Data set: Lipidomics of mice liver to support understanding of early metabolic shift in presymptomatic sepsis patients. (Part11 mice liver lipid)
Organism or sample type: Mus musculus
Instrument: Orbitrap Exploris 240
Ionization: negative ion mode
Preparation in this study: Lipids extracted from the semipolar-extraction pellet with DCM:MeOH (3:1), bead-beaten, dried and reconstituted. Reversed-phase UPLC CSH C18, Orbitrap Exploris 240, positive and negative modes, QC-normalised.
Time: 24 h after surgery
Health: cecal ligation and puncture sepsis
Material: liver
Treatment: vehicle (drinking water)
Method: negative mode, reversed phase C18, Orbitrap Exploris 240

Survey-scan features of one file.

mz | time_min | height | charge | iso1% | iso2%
880.606 | 9.86 | 8.3e5 | 1 | 54 | 18
346.018 | 10.04 | 5.1e5 | - | - | -
299.002 | 10.05 | 7.5e5 | 1 | 9 | -
206.973 | 10.08 | 6.4e6 | - | - | -
766.539 | 10.08 | 9.5e5 | 1 | 54 | 15
966.565 | 10.08 | 9.0e5 | 1 | 56 | -
202.079 | 10.09 | 9.3e5 | - | - | -
1028.536 | 10.10 | 9.0e5 | 1 | 60 | 20
960.549 | 10.11 | 2.0e6 | - | - | -
893.155 | 10.12 | 8.7e5 | - | - | -
895.154 | 10.12 | 7.2e5 | 1 | 60 | 34
830.591 | 10.13 | 4.2e7 | 1 | 50 | 15
898.578 | 10.13 | 3.9e6 | 1 | 50 | 15
965.195 | 10.13 | 1.7e6 | - | - | -
221.025 | 10.13 | 1.2e6 | - | - | -
820.562 | 10.13 | 1.2e6 | 1 | 49 | 39
966.195 | 10.14 | 1.7e6 | 1 | 87 | 58
961.552 | 10.14 | 1.1e6 | 1 | 32 | 11
875.145 | 10.14 | 7.3e5 | 1 | 77 | 73
882.553 | 10.14 | 6.1e5 | - | - | -
894.155 | 10.16 | 8.4e5 | - | - | -
716.523 | 10.22 | 9.2e5 | 1 | 45 | 13
856.606 | 10.22 | 6.5e5 | - | - | -
1026.162 | 10.25 | 9.4e5 | 1 | 88 | 58
1025.161 | 10.25 | 9.0e5 | - | - | -
743.139 | 10.43 | 2.0e6 | - | - | -
1116.139 | 10.45 | 2.2e6 | 1 | 62 | 44
1124.170 | 10.45 | 2.1e6 | 1 | 74 | 89
1114.140 | 10.45 | 1.9e6 | 1 | 87 | -
744.139 | 10.45 | 1.6e6 | - | - | -
745.138 | 10.45 | 1.2e6 | 1 | 53 | 28
1106.110 | 10.45 | 1.1e6 | 1 | 60 | 59
1104.111 | 10.45 | 6.7e5 | 1 | 96 | -
824.497 | 10.47 | 5.7e5 | 1 | 56 | 47
766.539 | 10.48 | 5.6e7 | 1 | 48 | 14
834.526 | 10.48 | 4.5e6 | 1 | 52 | 14
223.028 | 10.48 | 3.2e6 | - | - | -
202.079 | 10.48 | 1.8e6 | 1 | 11 | -
1042.242 | 10.48 | 1.8e6 | 1 | 89 | 93
897.500 | 10.48 | 1.4e6 | 1 | 38 | 11
902.513 | 10.48 | 1.1e6 | - | - | -
297.047 | 10.48 | 6.4e5 | 1 | 24 | -
1025.253 | 10.49 | 1.9e7 | 1 | 100 | 95
239.060 | 10.49 | 3.8e6 | - | - | -
387.097 | 10.49 | 1.3e6 | 1 | 34 | 18
964.484 | 10.49 | 1.2e6 | - | - | -
240.059 | 10.49 | 6.1e5 | - | - | -
313.078 | 10.50 | 4.1e6 | 1 | 26 | 16
864.506 | 10.50 | 6.8e5 | 1 | 53 | 21
1017.222 | 10.52 | 2.9e6 | 1 | 67 | 48
896.496 | 10.52 | 2.6e6 | - | - | -
1015.224 | 10.52 | 2.4e6 | 1 | 98 | -
742.539 | 10.52 | 7.8e5 | 1 | 45 | 15
965.488 | 10.53 | 6.6e5 | 1 | 35 | -
903.517 | 10.53 | 6.0e5 | - | - | -
1099.214 | 10.54 | 1.1e6 | 1 | 51 | -
1093.240 | 10.55 | 9.3e5 | 1 | 106 | -
1095.216 | 10.57 | 3.8e6 | 1 | 91 | 85
792.554 | 10.61 | 1.9e6 | 1 | 53 | 15
705.512 | 10.88 | 1.9e6 | 1 | 42 | 11
786.369 | 10.90 | 7.3e5 | 1 | 48 | 66
776.340 | 10.92 | 1.0e6 | 1 | 51 | 99
940.484 | 10.92 | 6.6e5 | 1 | 56 | 15
878.513 | 10.92 | 5.5e5 | 1 | 50 | -
742.539 | 10.93 | 1.5e7 | 1 | 47 | 13
777.473 | 10.93 | 1.7e6 | 1 | 47 | 13
872.496 | 10.93 | 1.1e6 | 1 | 53 | 15
810.526 | 10.94 | 1.8e6 | 1 | 51 | 14
773.499 | 10.94 | 9.4e5 | - | - | -
856.606 | 10.95 | 6.3e5 | 1 | 47 | 16
299.002 | 10.99 | 5.1e5 | 1 | 9 | -
774.544 | 11.02 | 5.3e5 | 1 | 46 | 15
750.544 | 11.93 | 5.5e5 | 1 | 46 | 14
803.628 | 12.05 | 5.1e5 | 1 | 50 | 18
219.845 | 12.42 | 5.5e5 | - | - | -
832.607 | 12.56 | 2.0e6 | 1 | 50 | 15
1035.230 | 12.56 | 7.8e5 | 1 | 90 | 83
249.978 | 12.79 | 1.2e6 | - | - | -
352.853 | 12.79 | 1.2e6 | - | - | -
235.926 | 12.79 | 9.4e5 | - | - | -
239.949 | 12.79 | 5.1e5 | - | - | -
249.978 | 13.04 | 7.0e5 | - | - | -
235.926 | 13.04 | 5.2e5 | - | - | -
965.195 | 13.08 | 1.7e6 | 1 | 89 | 79
875.144 | 13.08 | 5.9e5 | 1 | 82 | 73
493.242 | 13.10 | 8.8e5 | - | - | -
749.499 | 13.10 | 8.1e5 | 1 | 46 | 13
752.341 | 13.10 | 6.7e5 | 1 | 40 | 93
681.512 | 13.11 | 1.8e6 | 1 | 42 | 11
753.473 | 13.11 | 1.0e6 | 1 | 41 | 12
1170.237 | 13.17 | 5.9e6 | 1 | 99 | 54
1169.239 | 13.17 | 5.0e6 | - | - | -
202.079 | 13.17 | 4.1e6 | 1 | 12 | -
203.087 | 13.17 | 1.2e6 | - | - | -
1190.157 | 13.17 | 1.1e6 | 1 | 74 | 46
1188.160 | 13.17 | 8.2e5 | 1 | 98 | -
1180.127 | 13.17 | 8.0e5 | 1 | 102 | 70
1199.190 | 13.17 | 5.5e5 | 1 | 109 | 48
1179.127 | 13.17 | 5.4e5 | - | - | -
201.071 | 13.17 | 5.3e5 | - | - | -
203.074 | 13.17 | 5.2e5 | - | - | -
1099.271 | 13.18 | 3.5e7 | 1 | 105 | 101
239.060 | 13.18 | 1.2e7 | - | - | -
1091.242 | 13.18 | 5.4e6 | 1 | 70 | 55
1089.243 | 13.18 | 4.2e6 | 1 | 101 | -
1116.268 | 13.18 | 2.1e6 | 1 | 110 | 91
1167.258 | 13.18 | 2.0e6 | 1 | 104 | -
224.027 | 13.18 | 1.8e6 | - | - | -
387.097 | 13.18 | 1.7e6 | 1 | 29 | 16
240.059 | 13.18 | 1.4e6 | 1 | 16 | -
241.057 | 13.18 | 1.0e6 | - | - | -
1115.208 | 13.18 | 7.0e5 | 1 | 76 | 55
223.028 | 13.20 | 1.0e7 | - | - | -
313.078 | 13.20 | 4.8e6 | 1 | 21 | 13
1071.168 | 13.20 | 1.1e6 | 1 | 94 | 102
225.025 | 13.20 | 8.6e5 | - | - | -
297.047 | 13.20 | 8.4e5 | - | - | -
965.195 | 13.21 | 7.6e6 | 1 | 89 | 90
875.145 | 13.21 | 3.0e6 | 1 | 85 | 72
1026.162 | 13.21 | 2.5e6 | 1 | 89 | 57
1025.162 | 13.21 | 2.4e6 | - | - | -
744.555 | 13.21 | 2.0e6 | 1 | 40 | 15
803.105 | 13.21 | 7.1e5 | 1 | 60 | 76
800.624 | 13.21 | 5.9e5 | 1 | 49 | -
653.492 | 13.22 | 1.5e6 | 1 | 51 | 30
304.914 | 13.22 | 1.0e6 | - | - | -
242.943 | 13.22 | 8.9e5 | - | - | -
1086.219 | 13.22 | 5.7e5 | 1 | 82 | 48
310.931 | 13.22 | 5.7e5 | - | - | -
1085.219 | 13.22 | 5.2e5 | - | - | -
707.527 | 13.23 | 2.0e6 | 1 | 45 | -
248.960 | 13.23 | 7.4e5 | - | - | -
779.489 | 13.24 | 9.7e5 | 1 | 42 | 14
491.359 | 13.24 | 6.0e5 | 1 | 35 | -
893.156 | 13.24 | 5.5e5 | 1 | 80 | 91
1011.200 | 13.25 | 1.3e6 | 1 | 88 | 75
775.515 | 13.25 | 5.8e5 | 1 | 42 | -
843.660 | 13.26 | 5.6e5 | 1 | 58 | 18
794.570 | 13.28 | 1.2e6 | 1 | 47 | 14
817.644 | 13.28 | 5.7e5 | 1 | 50 | 17
612.557 | 13.37 | 5.9e5 | 1 | 34 | -
1011.200 | 13.39 | 1.2e6 | - | - | -
1013.200 | 13.39 | 1.0e6 | 1 | 62 | 33
1026.162 | 13.40 | 4.3e6 | 1 | 92 | 59
1025.162 | 13.40 | 4.2e6 | - | - | -
1139.154 | 13.40 | 8.5e5 | 1 | 108 | -
802.575 | 13.41 | 6.1e5 | 1 | 53 | 16
951.234 | 13.43 | 7.9e5 | 1 | 90 | 81
1012.201 | 13.44 | 1.1e6 | - | - | -
966.196 | 13.49 | 4.8e6 | 1 | 98 | 57
875.145 | 13.49 | 1.9e6 | 1 | 82 | 75
1079.188 | 13.49 | 1.9e6 | 1 | 99 | 99
1003.170 | 13.49 | 1.6e6 | 1 | 64 | 49
1001.172 | 13.49 | 1.4e6 | 1 | 98 | -
1028.189 | 13.49 | 1.0e6 | 1 | 78 | 67
1024.176 | 13.49 | 5.7e5 | - | - | -
951.234 | 13.53 | 5.1e6 | 1 | 89 | 79
1019.221 | 13.53 | 1.6e6 | 1 | 89 | 73
941.205 | 13.53 | 1.2e6 | 1 | 80 | 101
1109.249 | 13.56 | 1.5e6 | 1 | 91 | 91
965.195 | 13.57 | 5.1e6 | - | - | -
968.192 | 13.57 | 2.6e6 | 1 | 57 | 26
875.145 | 13.57 | 2.1e6 | 1 | 83 | 72
803.105 | 13.57 | 5.4e5 | 1 | 79 | 59
1011.200 | 13.59 | 1.3e6 | 1 | 82 | 81
202.079 | 13.60 | 3.0e6 | 1 | 16 | -
847.645 | 13.60 | 7.0e5 | 1 | 81 | 50
987.633 | 13.60 | 6.9e5 | 1 | 48 | -
203.087 | 13.60 | 6.9e5 | - | - | -
1055.620 | 13.60 | 5.8e5 | 1 | 43 | -
778.575 | 13.60 | 5.5e5 | 1 | 48 | -
1173.290 | 13.61 | 2.3e7 | 1 | 113 | -
857.675 | 13.61 | 1.5e7 | 1 | 55 | 19
239.060 | 13.61 | 8.5e6 | - | - | -
223.028 | 13.61 | 8.3e6 | - | - | -
313.078 | 13.61 | 4.2e6 | 1 | 23 | 13
1165.260 | 13.61 | 3.8e6 | 1 | 90 | 64
925.662 | 13.61 | 3.1e6 | 1 | 58 | 19
1163.262 | 13.61 | 2.6e6 | 1 | 116 | -
1241.277 | 13.61 | 1.9e6 | 1 | 117 | -
1190.280 | 13.61 | 1.4e6 | 1 | 113 | -
224.027 | 13.61 | 1.3e6 | - | - | -
993.649 | 13.61 | 1.1e6 | 1 | 68 | 24
297.047 | 13.61 | 8.8e5 | 1 | 31 | -
241.056 | 13.61 | 6.9e5 | - | - | -
387.097 | 13.61 | 6.3e5 | - | - | -
1243.256 | 13.62 | 6.1e6 | 1 | 107 | 102
225.025 | 13.62 | 9.1e5 | - | - | -
240.058 | 13.62 | 8.6e5 | - | - | -
1264.177 | 13.62 | 7.9e5 | 1 | 65 | 42
1199.288 | 13.62 | 5.8e5 | 1 | 99 | -
1273.208 | 13.62 | 5.6e5 | 1 | 106 | 72
831.659 | 13.63 | 1.1e7 | 1 | 54 | 16
899.646 | 13.63 | 2.2e6 | 1 | 50 | 15
967.634 | 13.63 | 8.0e5 | 1 | 57 | 19
821.631 | 13.63 | 6.1e5 | 1 | 50 | 38
915.631 | 13.63 | 5.1e5 | 1 | 75 | 51
1115.211 | 13.64 | 1.9e6 | 1 | 106 | 101
815.178 | 13.64 | 1.1e6 | - | - | -
1025.162 | 13.64 | 1.1e6 | 1 | 101 | 97
